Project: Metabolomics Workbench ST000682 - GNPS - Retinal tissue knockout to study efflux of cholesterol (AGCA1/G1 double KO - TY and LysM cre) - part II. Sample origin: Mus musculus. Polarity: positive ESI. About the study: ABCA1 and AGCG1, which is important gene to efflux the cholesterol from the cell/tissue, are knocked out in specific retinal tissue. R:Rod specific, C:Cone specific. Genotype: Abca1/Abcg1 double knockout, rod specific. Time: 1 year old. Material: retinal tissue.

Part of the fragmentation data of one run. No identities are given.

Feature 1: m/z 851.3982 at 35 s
#peak_mz abundance
437.192 100
851.397 34
415.212 12

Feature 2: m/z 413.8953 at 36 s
#peak_mz abundance
372.243 100
397.200 15
356.211 15
263.080 10

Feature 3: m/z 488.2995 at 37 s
#peak_mz abundance
473.266 100
488.298 15
437.195 11
74.098 6

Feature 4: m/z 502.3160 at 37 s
#peak_mz abundance
502.318 100
88.114 55
473.267 45
488.302 9
437.198 5

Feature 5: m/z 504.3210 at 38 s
#peak_mz abundance
502.317 100
473.263 25
504.321 10
88.112 5
488.297 4

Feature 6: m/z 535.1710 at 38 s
#peak_mz abundance
453.167 100
502.315 92
516.332 58
473.265 18
504.323 14
535.173 10
437.194 4

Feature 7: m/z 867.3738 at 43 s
#peak_mz abundance
453.166 100
867.369 35
454.394 16
454.721 15
454.882 12
454.057 10
455.063 7
454.250 5
451.729 5

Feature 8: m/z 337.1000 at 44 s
#peak_mz abundance
337.105 100
135.080 63
133.064 44
281.140 43
151.027 31
150.026 21
59.063 15
149.021 15
147.064 11
281.258 9
281.208 8
281.173 4
129.053 3
320.082 3

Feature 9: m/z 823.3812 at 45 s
#peak_mz abundance
437.194 100
823.379 45
513.179 17
409.175 12
453.163 8
455.169 4

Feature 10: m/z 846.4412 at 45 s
#peak_mz abundance
415.212 100
432.239 48
846.444 32
119.086 11
281.139 11
437.196 4
135.081 4

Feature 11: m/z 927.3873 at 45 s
#peak_mz abundance
437.194 100
851.391 14
513.180 12
927.381 8
867.363 4

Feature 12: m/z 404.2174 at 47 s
#peak_mz abundance
387.194 100
331.130 62
369.182 21
175.015 19
313.121 18
404.217 7
275.068 6
231.077 4

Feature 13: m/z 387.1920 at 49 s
#peak_mz abundance
387.195 100
331.131 80
230.248 64
274.273 55
370.186 49
175.016 35
212.236 34
314.123 31
313.121 9
275.069 9
231.077 5
83.050 4
258.059 3
133.065 3

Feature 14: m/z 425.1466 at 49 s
#peak_mz abundance
331.128 100
387.195 91
370.188 46
175.016 39
314.123 38
425.150 35
274.274 26
230.250 23
212.238 12
313.121 10
275.069 10
387.280 4
231.079 4
258.062 4

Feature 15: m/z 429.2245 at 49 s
#peak_mz abundance
387.193 100
331.129 83
425.149 65
370.186 64
119.087 55
133.102 42
314.123 38
274.274 33
369.180 26
230.249 25
175.017 23
313.120 20
212.238 11
425.272 9

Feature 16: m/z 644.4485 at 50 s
#peak_mz abundance
230.248 100
453.168 53
449.148 32
644.453 25
393.087 13
337.025 4
522.241 4

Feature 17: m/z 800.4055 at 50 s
#peak_mz abundance
230.248 100
415.211 63
644.453 35
369.182 35
453.168 24
386.211 21
432.240 17
449.147 16
119.086 8
313.119 6
393.088 4
281.137 4
522.240 3

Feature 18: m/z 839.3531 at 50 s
#peak_mz abundance
453.168 100
415.211 65
425.149 54
369.181 45
839.357 25
386.211 21
644.458 19
230.248 17
432.237 16
800.421 16
455.172 13
454.171 8
449.148 8
313.120 8

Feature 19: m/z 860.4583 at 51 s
#peak_mz abundance
453.167 100
425.151 46
415.216 25
839.360 24
429.230 14
369.182 11
455.167 11
454.170 10
800.402 10
446.256 10
432.239 8
386.210 7
644.446 6
860.467 4

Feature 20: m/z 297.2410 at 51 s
#peak_mz abundance
149.024 100
150.027 72
279.224 30
206.087 15
297.239 14
261.233 14
280.164 13
280.181 11
219.209 10
279.247 9
122.029 9
133.063 7
121.106 7
168.037 7

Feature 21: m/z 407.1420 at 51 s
#peak_mz abundance
251.126 100
133.065 99
407.141 29
385.200 28
402.220 8
171.118 7
235.132 6
351.094 4
367.192 3

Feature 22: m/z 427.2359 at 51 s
#peak_mz abundance
407.175 100
427.232 62
59.063 61
251.128 60
385.200 22
133.063 18
402.223 10
235.135 6
407.220 5
367.190 5
410.327 5
407.293 4
119.087 3
402.357 3

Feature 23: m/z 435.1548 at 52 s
#peak_mz abundance
435.157 100
427.233 26
407.184 18
251.127 15
407.145 12
418.219 12
385.203 6
119.085 6
120.089 5
402.233 3
136.084 3
135.080 3
427.158 3
407.289 2

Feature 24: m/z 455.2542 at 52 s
#peak_mz abundance
437.195 100
455.255 33
451.161 22
59.063 14
451.296 5
395.105 4
331.132 4

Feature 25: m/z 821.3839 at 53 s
#peak_mz abundance
437.194 100
455.169 66
407.182 60
453.168 54
821.388 30
451.164 17
455.254 16
493.213 10
407.138 6
395.103 6
331.130 4
479.240 4

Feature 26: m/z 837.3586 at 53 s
#peak_mz abundance
453.167 100
437.192 65
407.182 49
423.157 48
821.383 23
455.166 16
837.371 16
495.214 11
455.252 4
652.533 4
451.160 4
438.199 3
422.214 3

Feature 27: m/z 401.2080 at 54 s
#peak_mz abundance
381.106 100
59.063 86
365.137 71
133.064 53
401.209 31
251.129 25
343.157 8
385.199 6
119.083 4
385.263 4
163.074 4
381.213 3

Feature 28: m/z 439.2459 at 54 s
#peak_mz abundance
381.110 100
119.085 75
365.137 74
401.209 51
439.246 23
251.130 23
133.065 23
261.111 23
385.201 7
343.153 6
385.291 6
368.265 5
341.092 4
187.108 4

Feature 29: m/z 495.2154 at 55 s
#peak_mz abundance
478.321 100
495.214 59
484.306 16
434.259 5
457.247 3

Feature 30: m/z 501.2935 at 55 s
#peak_mz abundance
495.213 100
478.318 97
501.296 25
484.308 15
59.063 7
435.159 6
434.259 5

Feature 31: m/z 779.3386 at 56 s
#peak_mz abundance
437.193 100
365.136 80
478.322 62
495.216 59
501.295 40
779.339 25
484.306 10
381.111 8
435.159 5
441.128 3

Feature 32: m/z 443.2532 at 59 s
#peak_mz abundance
274.275 100
430.254 38
59.062 34
443.256 25
413.209 9
256.263 5
133.064 4
279.121 3

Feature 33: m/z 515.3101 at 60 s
#peak_mz abundance
515.313 100
453.167 51
59.063 21
465.220 7
465.178 3
465.319 2
405.172 2

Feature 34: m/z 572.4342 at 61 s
#peak_mz abundance
515.307 100
572.438 36
528.410 34
453.169 17
511.381 8
415.254 6
133.086 5
371.227 4
555.416 4
177.112 4
528.201 3
528.321 3

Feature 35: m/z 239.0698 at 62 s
#peak_mz abundance
235.170 100
163.069 24
59.053 17
179.109 15
119.083 14
127.049 13
105.031 12
133.061 12
197.092 10
147.075 7
221.153 7
221.180 7
127.086 5
163.150 4

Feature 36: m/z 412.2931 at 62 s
#peak_mz abundance
399.250 100
372.315 50
343.130 36
299.161 29
317.120 28
399.317 27
199.076 22
399.196 21
412.293 20
372.198 20
354.255 15
354.107 12
337.178 12
151.027 10

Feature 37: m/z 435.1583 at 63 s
#peak_mz abundance
435.153 100
263.127 83
397.200 41
399.249 16
372.313 10
414.220 6
399.312 5
133.064 5
372.190 5
412.292 5
135.080 5
414.262 5
317.114 5
414.328 4

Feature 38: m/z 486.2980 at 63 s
#peak_mz abundance
435.156 100
263.126 48
397.200 38
399.244 14
88.113 13
435.265 5
414.231 5
399.321 5
372.310 5
395.268 5
414.327 4
379.319 4
299.162 4
414.199 3

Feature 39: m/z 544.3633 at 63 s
#peak_mz abundance
503.228 100
184.072 24
435.158 23
520.265 13
447.173 11
88.112 10
217.096 8
397.201 7
263.126 7
353.188 5
520.344 4

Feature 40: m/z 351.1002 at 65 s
#peak_mz abundance
351.100 100
318.300 52
321.240 27
337.211 19
256.265 12
317.111 7
337.131 7
299.259 7
300.276 5
133.064 3
313.141 3
159.118 2
277.093 2
187.111 2

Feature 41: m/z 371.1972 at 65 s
#peak_mz abundance
59.062 100
351.099 48
318.301 20
371.197 18
366.258 12
337.208 8
321.239 7
321.257 4
256.264 4
299.260 4

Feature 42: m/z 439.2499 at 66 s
#peak_mz abundance
351.099 100
371.191 49
119.086 40
321.239 26
318.296 25
366.262 25
337.217 16
439.249 16
157.100 11
261.110 11
256.269 10
133.064 9
185.133 9
366.137 8

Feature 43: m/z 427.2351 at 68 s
#peak_mz abundance
313.132 100
335.124 87
301.141 55
59.062 39
427.235 32
369.199 24
215.140 22
219.135 19
386.204 18
205.084 17
149.021 13
173.131 12
159.080 12
330.335 9

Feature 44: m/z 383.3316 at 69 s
#peak_mz abundance
274.275 100
383.330 23
149.024 13
150.026 13
301.141 12
256.261 4
133.065 3

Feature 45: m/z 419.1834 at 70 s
#peak_mz abundance
274.272 100
419.184 75
383.331 51
379.303 24
301.144 17
239.153 12
149.020 10
396.324 9
396.342 8
396.238 7
256.263 6
297.238 5
249.112 5
325.228 4

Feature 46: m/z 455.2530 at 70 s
#peak_mz abundance
448.343 100
59.063 19
442.350 11
455.256 8
421.237 6
419.184 6
440.348 4

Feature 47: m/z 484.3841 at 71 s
#peak_mz abundance
448.342 100
472.341 66
455.246 34
484.384 13
421.241 11
442.353 10
455.162 9
455.187 7
88.113 5
440.360 5
467.327 5
467.355 5
419.177 3
133.086 3

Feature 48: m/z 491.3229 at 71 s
#peak_mz abundance
448.344 100
491.323 85
472.341 58
484.384 34
184.074 22
455.167 18
455.242 17
467.357 13
421.227 11
455.262 9
419.192 6
442.358 5
484.307 5
455.349 4

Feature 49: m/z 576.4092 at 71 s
#peak_mz abundance
491.324 100
448.343 77
472.347 52
576.402 30
184.073 29
484.388 23
455.256 14
442.354 10
455.170 8
467.357 8
559.384 8
455.236 6
472.246 6
440.353 5

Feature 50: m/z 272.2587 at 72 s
#peak_mz abundance
251.197 100
191.179 95
212.235 57
233.189 22
87.045 15
209.165 14
215.180 14
135.115 13
255.231 11
268.257 9
212.140 9
152.103 8
149.137 7
155.048 7

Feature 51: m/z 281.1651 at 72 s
#peak_mz abundance
151.028 100
150.026 80
149.023 68
273.182 43
272.260 34
251.201 27
255.178 22
191.180 16
281.164 14
212.237 13
207.092 13
273.260 11
225.128 8
121.029 7

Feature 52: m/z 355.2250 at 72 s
#peak_mz abundance
151.027 100
150.027 75
149.022 60
273.177 38
272.262 34
59.063 29
251.199 22
212.238 16
255.175 15
191.179 13
207.092 12
273.262 12
281.233 11
206.087 7

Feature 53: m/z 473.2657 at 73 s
#peak_mz abundance
399.249 100
473.263 83
59.063 40
299.158 38
397.200 31
199.073 19
263.130 4
207.102 4

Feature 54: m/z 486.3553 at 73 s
#peak_mz abundance
473.262 100
399.249 67
88.112 24
299.160 22
486.352 20
397.198 19
473.346 11
199.073 8
263.124 4

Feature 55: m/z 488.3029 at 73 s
#peak_mz abundance
473.262 100
399.250 63
486.356 36
119.084 32
415.211 20
299.163 18
471.272 16
397.201 15
473.341 12
135.080 10
471.334 8
199.072 6
359.203 4
263.133 4

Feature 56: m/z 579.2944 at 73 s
#peak_mz abundance
544.334 100
184.073 65
301.138 30
473.264 17
399.247 11
486.352 8
415.210 8
471.270 6
488.347 4
532.368 4
579.302 4
532.396 3
526.321 3

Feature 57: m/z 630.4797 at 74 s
#peak_mz abundance
590.320 100
544.343 95
630.480 61
301.139 47
531.250 45
590.422 34
184.072 30
473.264 16
399.257 14
133.086 10
459.282 10
146.979 8
415.209 8
407.254 8

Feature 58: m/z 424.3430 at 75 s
#peak_mz abundance
424.340 100
119.087 60
279.174 41
249.164 27
149.023 20
314.217 19
297.243 16
150.025 16
251.191 16
261.164 15
133.063 14
407.339 13
191.104 13
274.190 12

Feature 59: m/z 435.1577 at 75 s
#peak_mz abundance
435.155 100
424.338 99
314.220 27
297.244 17
279.172 14
261.220 14
279.230 13
251.196 9
291.261 9
239.144 9
291.244 8
249.171 8
261.164 7
407.343 7

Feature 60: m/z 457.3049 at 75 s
#peak_mz abundance
435.163 100
59.062 84
424.340 71
249.160 13
239.149 8
314.201 8
161.136 8
297.251 8
424.268 7
435.295 7
273.218 7
435.367 6
314.241 6
279.231 6
